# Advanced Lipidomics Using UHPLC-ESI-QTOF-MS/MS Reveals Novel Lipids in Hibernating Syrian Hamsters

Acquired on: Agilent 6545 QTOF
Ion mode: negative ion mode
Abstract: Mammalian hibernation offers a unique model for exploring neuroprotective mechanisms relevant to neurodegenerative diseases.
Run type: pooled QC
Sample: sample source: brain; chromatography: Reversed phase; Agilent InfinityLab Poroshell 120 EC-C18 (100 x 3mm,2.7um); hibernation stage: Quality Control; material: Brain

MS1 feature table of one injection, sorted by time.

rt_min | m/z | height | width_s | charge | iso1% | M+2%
11.26 | 1548.179 | 4.6e3 | 5 | 1 | 100 | 52
11.26 | 1476.075 | 2.2e3 | 7 | 1 | 91 | -
11.26 | 824.523 | 1.3e3 | 11 | 1 | 61 | -
11.26 | 786.502 | 9.1e2 | 11 | - | - | -
11.27 | 1478.091 | 4.6e3 | 5 | 1 | 80 | 41
11.27 | 892.555 | 2.5e3 | 12 | - | - | -
11.27 | 848.530 | 1.3e3 | 8 | - | - | -
11.27 | 998.554 | 1.1e3 | 12 | - | - | -
11.28 | 1500.074 | 2.9e3 | 5 | 1 | 88 | 92
11.28 | 835.542 | 2.4e3 | 9 | 1 | 38 | -
11.28 | 526.470 | 1.1e3 | 9 | - | - | -
11.29 | 890.726 | 6.1e3 | 6 | 1 | 62 | 22
11.29 | 904.743 | 3.9e3 | 6 | 1 | 67 | 26
11.29 | 703.549 | 1.9e3 | 10 | - | - | -
11.29 | 862.694 | 1.6e3 | 6 | 1 | 59 | -
11.29 | 1524.075 | 1.2e3 | 4 | 1 | 110 | 56
11.29 | 893.526 | 9.7e2 | 8 | - | - | -
11.29 | 1582.078 | 8.9e2 | 4 | 1 | 76 | 68
11.29 | 722.526 | 7.9e2 | 7 | - | - | -
11.29 | 876.711 | 5.4e3 | 6 | 1 | 66 | -
11.29 | 870.758 | 5.1e3 | 7 | 1 | 56 | 23
11.29 | 1316.085 | 5.1e3 | 5 | 1 | 85 | 37
11.29 | 607.541 | 1.5e3 | 6 | - | - | -
11.29 | 648.497 | 1.2e3 | 7 | - | - | -
11.29 | 830.689 | 1.2e3 | 6 | 1 | 57 | -
11.29 | 754.555 | 9.0e2 | 7 | - | - | -
11.29 | 710.323 | 8.2e2 | 7 | - | - | -
11.30 | 664.567 | 6.2e3 | 7 | 1 | 45 | -
11.30 | 996.552 | 4.5e3 | 8 | 1 | 55 | -
11.30 | 584.541 | 4.1e3 | 6 | 1 | 37 | -
11.30 | 130.943 | 2.8e3 | 7 | - | - | -
11.30 | 525.467 | 2.8e3 | 8 | - | - | -
11.30 | 884.773 | 2.1e3 | 6 | 1 | 65 | 29
11.30 | 1150.084 | 1.9e3 | 4 | 1 | 81 | 29
11.30 | 780.556 | 1.9e3 | 6 | 1 | 57 | -
11.30 | 650.302 | 1.8e3 | 7 | 1 | 41 | -
11.30 | 628.319 | 1.5e3 | 8 | - | - | -
11.30 | 568.298 | 1.4e3 | 7 | - | - | -
11.30 | 638.571 | 1.3e3 | 7 | - | - | -
11.30 | 663.569 | 1.3e3 | 7 | - | - | -
